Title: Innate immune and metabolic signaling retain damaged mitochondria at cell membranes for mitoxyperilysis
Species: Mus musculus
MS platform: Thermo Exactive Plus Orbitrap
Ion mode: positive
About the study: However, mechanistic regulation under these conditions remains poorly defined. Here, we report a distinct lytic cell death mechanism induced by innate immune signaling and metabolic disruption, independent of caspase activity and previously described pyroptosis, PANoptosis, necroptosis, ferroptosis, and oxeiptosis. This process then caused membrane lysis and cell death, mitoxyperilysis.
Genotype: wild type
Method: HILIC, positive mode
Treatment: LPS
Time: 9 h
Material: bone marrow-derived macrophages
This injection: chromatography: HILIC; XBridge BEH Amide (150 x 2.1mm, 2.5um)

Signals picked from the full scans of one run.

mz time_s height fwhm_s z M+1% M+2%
265.1783 769 4.5e6 9 1 11 32
180.1592 769 4.4e6 388 - - -
583.3230 771 7.4e6 9 1 28 -
198.0871 774 5.6e6 21 1 8 1
100.1120 776 1.0e7 10 1 6 -
300.2769 781 1.7e7 14 2 37 -
158.1538 795 2.0e7 9 1 11 -
173.1646 795 1.3e7 9 1 8 -
112.0504 795 6.4e6 26 1 3 4
165.1384 795 5.0e6 28 - - -
269.0873 797 5.8e7 31 1 12 -
342.1760 797 4.9e6 28 1 16 -
291.0691 797 4.7e6 28 1 12 -
118.1225 802 4.2e7 12 1 7 -
246.1693 802 8.0e6 14 1 12 -
202.1799 805 5.9e7 12 1 12 1
199.1803 807 1.2e7 9 1 11 -
183.1490 807 3.7e6 14 1 9 -
185.1646 809 5.7e7 12 1 11 -
137.0456 819 6.7e8 31 1 5 -
327.1401 819 1.5e7 31 1 13 -
138.0427 819 9.3e6 31 1 4 -
678.9004 821 3.4e6 12 2 63 -
243.1828 826 3.3e6 7 - - -
104.1068 828 5.5e8 12 1 0 -
105.1102 828 3.1e7 12 1 2 -
338.0492 828 7.5e6 115 - - -
329.1486 828 5.4e6 12 1 20 -
340.0462 830 6.0e6 132 - - -
143.1178 833 5.2e6 10 - - -
90.0913 838 6.2e6 10 - - -
232.1539 840 1.5e7 12 1 11 -
336.0522 843 3.9e6 115 - - -
177.0433 843 3.5e6 134 - - -
179.0404 843 3.3e6 132 - - -
699.2428 847 5.6e6 12 1 29 7
238.0930 847 4.5e6 10 1 9 -
137.0709 847 3.6e6 10 - - -
146.0599 850 5.6e6 7 1 13 -
302.1953 850 5.3e6 9 - - -
188.0704 852 1.6e8 14 1 11 1
205.0969 852 8.5e7 14 1 13 1
74.0964 852 4.8e7 37 1 5 -
144.0807 852 3.9e6 16 1 9 -
103.0541 854 9.8e6 9 1 8 -
231.1698 854 4.8e6 11 1 12 -
159.0916 854 4.3e6 14 1 14 -
166.0860 857 5.5e8 14 1 10 -
120.0806 857 5.3e8 14 1 8 -
131.0491 857 1.1e7 14 1 10 -
149.0596 857 1.0e7 14 1 9 -
174.0581 857 9.0e6 25 1 8 4
118.0651 857 7.0e6 14 1 9 4
131.1178 857 3.7e6 11 1 6 -
192.0686 857 3.6e6 25 - - -
146.1650 859 6.7e6 23 1 7 -
713.0643 859 3.8e6 92 - - -
366.1383 863 3.3e7 14 1 14 1
274.0914 863 6.3e6 18 1 13 -
759.9262 863 5.4e6 11 2 76 -
132.1018 866 3.8e8 14 1 7 -
86.0963 866 1.9e8 14 1 6 -
204.0864 866 6.9e6 14 1 8 -
186.0759 866 3.3e6 14 - - -
265.1110 868 6.8e7 9 1 12 4
122.0711 868 3.3e7 9 1 6 -
218.1382 868 1.9e7 9 1 10 -
144.0476 868 1.4e7 9 1 2 -
138.0548 868 4.9e6 11 1 8 -
223.9978 868 4.0e6 11 1 6 23
112.0504 870 6.5e7 23 1 3 -
244.0922 870 2.3e7 23 1 9 1
699.2426 873 6.1e6 12 1 31 9
358.9786 875 3.8e6 19 - - -
112.8956 880 9.2e7 12 - - -
114.8930 880 4.5e7 10 - - -
201.0886 880 1.1e7 10 1 8 7
262.7574 880 8.5e6 10 - - -
336.6897 880 8.0e6 10 - - -
260.7602 880 6.9e6 10 - - -
338.6870 880 5.3e6 10 - - -
186.8281 880 5.0e6 10 - - -
334.6924 880 5.0e6 10 - - -
116.8908 880 5.0e6 12 - - -
188.8253 880 4.1e6 10 - - -
264.7548 880 3.7e6 10 - - -
132.1018 887 2.8e8 12 1 7 -
86.0963 887 1.8e8 12 1 6 -
223.9978 887 3.9e6 9 - - -
69.0699 887 3.6e6 12 - - -
152.0565 889 2.5e7 9 - - -
284.0981 889 1.2e7 9 - - -
146.1650 889 9.6e6 9 - - -
204.0864 889 7.6e6 12 1 9 -
138.0548 889 6.5e6 12 - - -
229.1542 889 4.2e6 12 1 13 -
186.0759 889 4.0e6 12 1 8 -
218.1383 892 1.3e7 9 - - -
131.1178 894 1.1e7 7 - - -
546.6133 898 3.5e6 16 - - -
146.1650 901 1.5e7 11 1 6 -
129.1385 901 3.4e6 11 1 8 -
780.4420 903 3.4e6 16 1 10 -
314.7784 905 2.5e7 18 - - -
430.6955 905 1.9e7 18 - - -
432.6926 905 1.8e7 18 - - -
312.7814 905 1.5e7 18 - - -
316.7754 905 1.5e7 18 - - -
490.6514 905 1.2e7 18 - - -
488.6544 905 1.0e7 18 - - -
434.6896 905 9.2e6 18 - - -
428.6985 905 8.4e6 18 - - -
606.5684 905 7.7e6 16 - - -
492.6485 905 7.3e6 16 - - -
608.5654 905 6.2e6 18 - - -
604.5713 905 5.4e6 16 - - -
318.7724 905 5.0e6 18 - - -
664.5263 905 4.7e6 16 - - -
666.5234 905 4.2e6 16 - - -
782.4390 905 4.1e6 16 1 10 85
486.6573 905 3.9e6 16 - - -
610.5613 905 3.6e6 16 - - -
80.9478 908 2.2e8 20 - - -
82.9448 908 7.7e7 20 - - -
196.8649 908 2.7e7 18 - - -
198.8619 908 2.7e7 18 - - -
256.8201 908 2.7e7 18 - - -
254.8230 908 2.1e7 18 - - -
258.8171 908 1.3e7 18 - - -
372.7368 908 1.0e7 18 - - -
138.9063 908 9.0e6 20 - - -
200.8589 908 8.5e6 18 - - -
374.7339 908 7.9e6 18 - - -
140.9033 908 6.7e6 20 - - -
370.7398 908 5.2e6 18 - - -
548.6104 908 4.5e6 16 - - -
516.6930 908 3.9e6 11 - - -
376.7309 908 3.8e6 18 - - -
628.6148 908 3.7e6 16 - - -
632.6089 908 3.4e6 11 - - -
574.6510 908 3.3e6 11 - - -
220.9091 910 6.8e7 9 - - -
222.9061 910 4.6e7 9 - - -
396.7813 910 1.8e7 9 1 2 58
338.8228 910 1.6e7 9 - - -
280.8644 910 1.5e7 9 1 2 -
454.7401 910 1.2e7 9 - - -
336.8257 910 1.2e7 9 - - -
394.7843 910 1.1e7 9 - - -
174.0136 910 1.1e7 9 1 6 -
456.7372 910 9.7e6 9 - - -
512.6989 910 8.4e6 9 - - -
340.8198 910 7.4e6 9 - - -
514.6960 910 7.4e6 18 - - -
224.9032 910 7.4e6 9 - - -
452.7430 910 6.8e6 9 - - -
572.6539 910 5.9e6 9 - - -
630.6118 910 5.0e6 11 - - -
570.6568 910 4.9e6 11 - - -
458.7342 910 3.7e6 9 - - -
510.7019 910 3.6e6 11 - - -
400.7754 910 3.5e6 9 - - -
244.9534 912 1.9e8 11 1 4 32
140.0681 912 9.4e7 9 1 6 -
384.9146 912 1.8e7 9 - - -
302.9117 912 1.7e7 9 - - -
420.8258 912 1.7e7 7 - - -
442.8732 912 1.4e7 9 - - -
360.8701 912 1.4e7 7 - - -
362.8672 912 1.4e7 7 - - -
418.8288 912 1.2e7 7 - - -
304.9087 912 1.2e7 9 - - -
386.9116 912 1.1e7 9 - - -
162.9507 912 1.0e7 9 - - -
230.9378 912 7.0e6 9 - - -
364.8642 912 4.4e6 7 - - -
408.9591 914 3.7e7 13 1 9 35
326.9561 914 1.6e7 11 1 5 29
466.9178 914 9.6e6 9 - - -
548.9214 914 7.6e6 9 - - -
630.9228 914 7.6e6 7 1 10 58
468.9148 914 6.6e6 9 - - -
712.9254 914 6.1e6 7 - - -
794.9279 914 5.6e6 7 - - -
194.0220 914 5.3e6 13 1 6 -
550.9184 914 4.8e6 9 - - -
714.9223 914 4.0e6 7 - - -
490.9624 916 3.6e7 13 1 11 31
572.9649 916 2.4e7 13 1 13 28
654.9675 916 1.8e7 13 - - -
736.9700 916 1.6e7 16 1 21 30
818.9727 916 1.5e7 16 1 23 29
254.9822 916 1.0e7 27 1 7 -
656.9641 916 5.3e6 13 - - -
500.9913 916 3.9e6 22 1 14 -
358.0273 916 3.5e6 13 1 9 -
418.9878 916 3.4e6 27 1 14 -
185.1146 921 3.1e8 204 1 9 -
203.0524 921 5.2e6 18 1 8 -
187.9984 923 8.0e6 58 - - -
789.9928 923 3.5e6 18 2 53 -
268.9977 925 5.3e8 61 - - -
516.0103 925 2.6e7 56 - - -
802.0152 925 7.7e6 18 1 19 -
271.0018 925 6.4e6 61 - - -
884.0179 925 5.9e6 18 2 62 -
802.5170 925 3.5e6 16 1 12 -
183.0991 925 3.3e6 193 - - -
226.1046 928 1.5e7 11 1 9 -
308.1071 928 7.0e6 11 1 12 -
720.0128 928 4.3e6 18 - - -
204.1228 928 3.5e6 11 - - -
818.0720 932 4.2e6 11 1 25 -
162.0500 934 5.7e7 13 1 5 -
326.0553 934 4.3e7 13 1 10 -
572.0642 934 1.5e7 13 1 17 4
490.0617 934 1.3e7 13 1 15 2
408.0583 934 8.8e6 13 1 11 -
654.0667 934 7.8e6 13 1 18 3
244.0526 934 6.1e6 13 1 7 -
736.0693 934 5.8e6 13 1 22 -
226.0446 937 9.8e6 16 1 8 -
391.0486 937 6.2e6 9 - - -
637.0569 937 4.7e6 11 - - -
390.0501 937 4.1e6 16 1 13 -
555.0543 937 3.3e6 9 - - -
169.9856 939 1.3e8 9 1 2 5
333.9909 939 7.5e7 9 1 6 4
579.9998 939 5.1e7 9 1 13 4
497.9973 939 4.0e7 9 1 9 4
415.9939 939 3.5e7 9 1 8 4
251.9882 939 3.3e7 9 1 4 4
148.0037 939 3.3e7 9 - - -
662.0023 939 2.3e7 9 1 16 3
744.0049 939 1.8e7 9 1 18 -
644.9927 939 1.2e7 9 1 12 -
826.0076 939 1.2e7 9 1 18 5
562.9902 939 9.4e6 9 - - -
398.9844 939 9.3e6 9 - - -
480.9877 939 7.8e6 9 - - -
316.9814 939 7.1e6 9 - - -
726.9951 939 5.0e6 9 - - -
808.9977 939 4.2e6 9 1 18 -
205.0679 941 4.8e7 9 1 7 -
104.1069 943 3.6e6 11 - - -
226.1045 946 3.5e7 9 1 10 -
308.1071 946 1.1e7 9 1 13 -
167.0313 946 8.4e6 9 1 8 -
204.1227 946 6.3e6 9 1 10 -
160.0343 948 1.1e7 11 1 5 -
324.0396 948 7.8e6 11 1 11 -
761.5148 948 3.3e6 27 1 12 -
203.0523 950 7.8e7 20 1 6 1
843.5174 952 4.0e6 27 1 15 -
884.5195 952 3.7e6 27 1 16 -
433.0035 955 1.9e8 58 - - -
515.0069 955 1.9e8 56 - - -
597.0095 955 1.1e8 56 1 15 3
679.0108 955 8.3e7 34 1 17 -
761.0132 955 6.1e7 31 1 19 5
843.0157 955 5.1e7 31 1 23 -
352.0038 955 1.1e7 58 - - -
802.0152 955 9.7e6 27 1 18 -
884.0178 955 8.5e6 27 - - -
720.0127 955 6.5e6 29 1 17 -
517.0115 955 5.3e6 56 - - -
435.0078 955 4.1e6 56 1 12 -
270.0010 957 3.6e7 61 - - -
135.0027 959 3.6e6 18 - - -
225.0341 961 1.2e7 11 1 6 -
389.0396 961 7.3e6 11 1 9 -
635.0479 961 7.0e6 11 1 18 -
165.0133 961 3.4e6 11 1 5 -
681.0158 961 3.4e6 31 - - -
351.0004 964 1.1e8 58 - - -
434.0069 964 2.1e7 58 - - -
802.5170 964 4.2e6 29 - - -
163.1327 964 3.4e6 56 - - -
727.0484 968 3.6e6 9 1 14 -
768.0493 968 3.6e6 18 2 47 -
809.0510 968 3.5e6 7 2 73 -
891.0535 968 3.4e6 9 1 28 -
611.0800 970 6.7e7 15 1 18 3
693.0825 970 5.6e7 15 1 20 3
775.0850 970 2.6e7 15 1 23 3
857.0876 970 1.3e7 15 1 25 4
734.0844 970 4.6e6 15 - - -
816.0870 970 3.7e6 13 - - -
447.0751 972 1.0e8 11 1 12 4
529.0786 972 6.4e7 13 1 15 4
707.1540 972 5.3e7 11 1 23 5
871.1592 972 2.1e7 11 1 29 7
659.1177 972 5.8e6 11 - - -
741.1202 972 5.0e6 11 1 26 -
830.1587 972 4.6e6 11 2 59 -
755.1902 972 4.3e6 7 2 55 -
878.1951 972 4.2e6 9 2 58 -
823.1227 972 4.0e6 11 2 56 -
782.1206 972 3.8e6 11 2 62 -
261.0872 975 1.7e9 11 1 8 4
283.0690 975 5.0e8 11 1 9 4
365.0719 975 1.5e8 11 1 11 4
499.1860 975 9.2e7 7 1 18 -
239.1055 975 8.0e7 11 1 9 4
543.1501 975 8.0e7 11 1 17 8
625.1515 975 6.2e7 11 1 18 7
521.1680 975 5.5e7 7 1 15 8
789.1566 975 3.9e7 11 1 24 7
803.2282 975 2.8e7 7 1 24 -
885.2309 975 1.8e7 9 1 31 11
262.0850 975 1.1e7 9 - - -
666.1535 975 8.6e6 9 2 49 -
262.0873 975 7.8e6 11 - - -
748.1546 975 7.1e6 9 2 64 -
302.1136 975 6.8e6 11 - - -
423.2125 975 6.4e6 11 1 15 -
796.1923 975 5.8e6 7 2 55 -
700.1182 975 4.9e6 11 2 55 -
618.1157 975 4.3e6 11 2 47 -
707.6556 975 4.2e6 7 1 20 -
714.1898 975 4.1e6 7 2 54 -
837.1927 975 4.1e6 9 2 59 -
577.1151 975 3.8e6 11 - - -
543.6516 975 3.7e6 7 1 16 -
435.0078 984 4.4e6 178 - - -
244.9534 986 7.5e6 74 - - -
254.9822 986 4.2e6 196 - - -
515.0070 993 2.0e8 171 1 14 -
720.0127 995 7.0e6 43 - - -
884.5195 995 4.6e6 41 1 14 -
597.0096 997 1.1e8 83 1 15 -
761.0133 997 6.7e7 81 1 19 5
843.0158 997 5.7e7 81 1 20 5
884.0178 997 9.3e6 41 1 23 -
761.5148 997 3.5e6 43 1 16 -
679.0108 999 9.1e7 83 1 16 4
802.0152 999 1.1e7 43 2 50 -
843.5174 999 4.7e6 41 - - -
317.9960 1004 8.3e6 11 1 6 4
153.9907 1004 5.5e6 11 - - -
564.0048 1004 5.1e6 11 1 12 -
482.0023 1004 4.6e6 11 1 8 -
517.0116 1009 6.3e6 83 - - -
298.0240 1015 3.1e7 11 1 8 1
544.0336 1015 1.3e7 11 1 14 3
462.0301 1015 1.1e7 11 1 10 -
626.0351 1015 7.3e6 11 1 18 -
380.0269 1015 4.8e6 11 1 10 -
790.0401 1015 4.5e6 11 1 22 -
134.0187 1017 2.3e7 16 1 3 -
708.0376 1017 5.6e6 11 1 18 -
369.0722 1020 3.7e6 9 1 8 -
132.0766 1022 3.1e7 11 1 4 -
832.0626 1022 1.2e7 11 1 23 5
307.1092 1022 7.7e6 11 - - -
176.0405 1024 1.6e8 11 1 4 -
136.0480 1024 1.4e8 11 1 5 -
154.0585 1024 1.4e8 11 1 5 1
340.0457 1024 7.6e7 11 1 9 1
586.0547 1024 4.6e7 11 1 15 3
504.0522 1024 4.1e7 11 1 12 2
258.0430 1024 3.4e7 11 1 6 1
422.0488 1024 3.2e7 11 1 10 2
668.0573 1024 2.3e7 11 1 17 4
750.0585 1024 1.8e7 11 1 20 5
411.0941 1024 1.5e7 11 1 10 -
329.0910 1024 1.4e7 11 1 7 -
575.0999 1024 1.0e7 11 1 15 -
657.1025 1024 9.1e6 11 1 18 -
493.0974 1024 7.2e6 11 1 13 -
739.1051 1024 3.9e6 11 1 24 -
796.5378 1024 3.6e6 11 1 21 -
821.1077 1024 3.6e6 11 - - -
285.1274 1024 3.5e6 9 - - -
837.5382 1024 3.4e6 13 2 53 -
158.0299 1024 3.4e6 9 - - -
482.1426 1024 3.4e6 11 - - -
646.1477 1024 3.3e6 9 - - -
184.0943 1031 2.1e7 11 - - -
328.0346 1038 2.8e7 20 1 9 1
574.0435 1038 1.1e7 20 1 16 3
492.0410 1038 9.1e6 18 1 12 3
410.0376 1038 6.2e6 20 1 13 -
246.0319 1038 3.5e6 20 1 7 -
820.0512 1038 3.4e6 18 1 23 -
164.0292 1040 2.6e7 20 1 4 -
163.1327 1040 7.3e6 70 - - -
656.0461 1040 5.9e6 18 1 19 -
738.0487 1040 4.4e6 18 1 26 6
406.1310 1044 4.9e7 11 1 15 2
462.0303 1044 8.0e6 11 1 14 -
298.0241 1047 1.7e7 11 1 8 -
134.0187 1047 1.1e7 11 1 3 -
544.0338 1047 9.5e6 11 1 14 2
626.0353 1047 5.0e6 11 1 16 -
380.0270 1047 4.8e6 11 1 9 -
708.0378 1047 3.6e6 11 1 14 -
530.0181 1049 1.3e7 14 1 12 3
448.0146 1049 1.0e7 14 1 13 -
612.0195 1049 7.3e6 14 1 15 -
